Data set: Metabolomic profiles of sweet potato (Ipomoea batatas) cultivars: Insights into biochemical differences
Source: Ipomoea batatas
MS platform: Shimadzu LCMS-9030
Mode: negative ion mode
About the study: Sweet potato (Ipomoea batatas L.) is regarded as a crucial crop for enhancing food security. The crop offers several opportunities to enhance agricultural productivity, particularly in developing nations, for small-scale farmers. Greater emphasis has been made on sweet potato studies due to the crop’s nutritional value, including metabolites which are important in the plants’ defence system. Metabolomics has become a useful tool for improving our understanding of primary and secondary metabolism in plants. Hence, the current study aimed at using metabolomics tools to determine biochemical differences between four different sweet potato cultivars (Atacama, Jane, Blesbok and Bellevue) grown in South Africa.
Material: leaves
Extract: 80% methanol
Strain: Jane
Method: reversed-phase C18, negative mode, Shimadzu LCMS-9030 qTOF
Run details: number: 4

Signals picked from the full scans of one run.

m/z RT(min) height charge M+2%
477.235 7.30 1.2e3 - -
477.714 7.30 1.1e3 - -
596.388 7.30 1.1e3 - -
595.176 7.30 4.1e3 - -
441.254 7.30 2.7e3 - -
476.523 7.30 2.4e3 2 -
433.744 7.30 1.1e3 - -
433.505 7.30 1.1e3 - -
326.188 7.30 1.7e3 - -
433.843 7.30 1.6e3 1 -
477.105 7.30 1.5e3 2 -
434.679 7.30 1.3e3 3 -
477.790 7.30 1.3e3 - -
477.580 7.30 1.2e3 - -
595.411 7.31 2.4e3 - -
581.211 7.31 2.3e3 1 -
559.202 7.31 1.9e3 - -
566.347 7.31 1.8e3 - -
503.196 7.31 1.7e3 - -
433.979 7.31 1.6e3 2 -
516.159 7.31 1.4e3 - -
433.670 7.31 1.2e3 - -
434.191 7.31 1.2e3 3 -
434.702 7.31 1.2e3 2 -
476.644 7.31 1.2e3 - -
953.567 7.31 2.6e3 - -
868.485 7.31 2.2e3 1 -
436.244 7.31 1.9e3 - -
476.737 7.31 1.9e3 - -
433.791 7.31 1.4e3 - -
476.485 7.31 1.2e3 - -
477.763 7.31 1.2e3 - -
442.255 7.31 1.1e3 - -
477.401 7.32 3.0e3 2 -
476.803 7.32 1.2e3 - -
434.627 7.32 1.2e3 - -
477.737 7.32 1.1e3 3 -
545.273 7.32 3.9e3 - -
481.374 7.32 2.0e3 - -
574.211 7.32 1.7e3 - -
477.530 7.32 1.6e3 - -
434.724 7.32 1.5e3 - -
515.229 7.32 1.4e3 - -
597.008 7.32 1.2e3 - -
434.581 7.32 1.2e3 - -
450.270 7.32 1.2e3 - -
434.652 7.32 1.1e3 - -
447.810 7.32 1.1e3 - -
278.153 7.32 3.6e3 - -
434.071 7.32 1.4e3 3 -
867.482 7.33 4.5e3 - -
278.221 7.33 3.3e3 - -
477.212 7.33 1.9e3 - -
476.759 7.33 1.9e3 - -
443.331 7.33 1.7e3 - -
954.572 7.33 1.5e3 - -
932.507 7.33 1.2e3 - -
447.466 7.33 1.2e3 - -
278.158 7.33 4.5e3 - -
481.389 7.33 4.3e3 - -
944.506 7.33 3.8e3 1 23
961.365 7.33 1.7e3 - -
482.354 7.33 1.5e3 - -
433.335 7.33 1.5e3 - -
216.854 7.33 1.4e3 - -
446.942 7.33 1.3e3 - -
552.136 7.33 1.2e3 - -
586.163 7.34 2.3e3 - -
447.330 7.34 2.1e3 - -
922.524 7.34 4.1e3 1 19
446.395 7.34 4.1e3 - -
447.174 7.34 1.9e3 - -
447.497 7.34 1.5e3 - -
407.346 7.34 1.4e3 - -
446.321 7.34 3.2e3 - -
447.099 7.34 2.9e3 - -
446.867 7.34 2.3e3 2 -
477.371 7.34 1.1e3 - -
445.881 7.35 4.3e3 - -
445.901 7.35 4.3e3 - -
445.604 7.35 4.1e3 - -
528.160 7.35 4.1e3 1 -
446.572 7.35 3.2e3 2 -
548.168 7.35 3.0e3 - -
446.547 7.35 3.0e3 - -
447.720 7.35 2.2e3 - -
447.610 7.35 2.0e3 2 -
448.046 7.35 1.5e3 - -
543.214 7.35 3.8e3 1 -
446.422 7.35 3.7e3 2 -
446.747 7.35 3.7e3 - -
434.332 7.35 1.9e3 - -
482.384 7.35 1.6e3 2 -
585.156 7.35 1.6e3 - -
279.167 7.35 1.3e3 - -
962.371 7.35 1.3e3 - -
567.137 7.35 1.3e3 - -
446.944 7.35 1.2e3 - -
890.483 7.35 1.2e3 - -
981.449 7.35 1.1e3 - -
448.149 7.35 1.1e3 - -
901.463 7.36 4.3e3 1 -
446.098 7.36 4.2e3 - -
476.179 7.36 3.5e3 3 -
507.147 7.36 3.2e3 1 -
446.127 7.36 2.9e3 - -
447.036 7.36 2.3e3 - -
476.678 7.36 1.3e3 - -
447.757 7.36 1.2e3 - -
549.164 7.36 1.2e3 - -
446.600 7.36 3.9e3 - -
446.627 7.36 3.7e3 - -
949.485 7.36 3.7e3 1 -
446.804 7.36 3.2e3 - -
927.502 7.36 2.8e3 - -
841.466 7.36 2.6e3 1 -
595.413 7.36 2.3e3 - -
974.404 7.36 2.0e3 1 -
875.448 7.36 1.8e3 - -
884.509 7.36 1.7e3 - -
556.395 7.36 1.6e3 - -
477.159 7.36 1.2e3 - -
447.983 7.36 1.1e3 - -
443.470 7.36 1.1e3 - -
407.335 7.36 3.0e3 - -
889.480 7.36 2.3e3 - -
546.275 7.36 2.2e3 - -
555.397 7.36 2.0e3 - -
448.014 7.36 1.3e3 - -
445.948 7.37 4.3e3 2 -
446.698 7.37 3.7e3 2 -
446.522 7.37 3.2e3 - -
445.621 7.37 3.2e3 - -
446.895 7.37 1.8e3 - -
446.971 7.37 1.8e3 - -
879.632 7.37 1.7e3 - -
407.318 7.37 1.4e3 - -
482.407 7.37 1.2e3 - -
481.774 7.37 1.1e3 - -
477.816 7.37 1.1e3 - -
446.722 7.37 4.0e3 - -
445.577 7.37 3.9e3 - -
958.546 7.37 3.6e3 1 -
446.837 7.37 3.2e3 - -
447.347 7.37 1.5e3 - -
446.146 7.38 3.7e3 - -
447.581 7.38 2.7e3 2 -
447.669 7.38 2.4e3 - -
928.506 7.38 1.5e3 - -
407.347 7.38 1.3e3 - -
448.513 7.38 1.2e3 - -
885.508 7.38 1.2e3 - -
446.672 7.38 3.7e3 - -
476.384 7.38 2.1e3 - -
447.123 7.38 1.7e3 - -
555.486 7.38 1.6e3 - -
444.144 7.38 1.1e3 - -
600.164 7.38 1.1e3 - -
446.774 7.39 3.6e3 - -
556.146 7.39 3.0e3 - -
566.135 7.39 3.0e3 - -
482.382 7.39 2.5e3 - -
481.462 7.39 1.2e3 - -
555.428 7.39 3.7e3 2 -
579.191 7.39 1.8e3 - -
561.158 7.39 1.4e3 - -
446.346 7.39 3.9e3 - -
565.139 7.39 2.6e3 - -
556.232 7.39 2.3e3 - -
545.307 7.39 2.2e3 1 -
447.639 7.39 2.2e3 1 -
446.469 7.39 2.0e3 - -
556.063 7.39 1.6e3 - -
545.054 7.39 1.4e3 - -
645.088 7.39 1.2e3 1 -
447.146 7.40 3.1e3 - -
556.093 7.40 2.6e3 - -
555.989 7.40 2.1e3 - -
556.777 7.40 1.5e3 1 -
445.068 7.40 1.3e3 - -
446.002 7.40 2.4e3 - -
555.868 7.40 2.1e3 3 -
557.392 7.40 2.0e3 - -
555.775 7.40 1.9e3 - -
963.522 7.40 1.6e3 - -
557.073 7.40 1.5e3 1 -
556.021 7.41 2.1e3 2 -
448.480 7.41 1.4e3 - -
555.693 7.41 2.5e3 2 -
556.247 7.41 1.4e3 3 -
596.413 7.41 1.3e3 - -
989.531 7.41 1.2e3 1 -
555.740 7.41 1.2e3 - -
556.544 7.41 1.9e3 1 -
655.211 7.41 1.7e3 - -
557.107 7.41 1.6e3 1 -
556.633 7.41 1.4e3 3 -
556.721 7.41 1.3e3 2 -
447.544 7.42 2.4e3 - -
556.840 7.42 1.5e3 - -
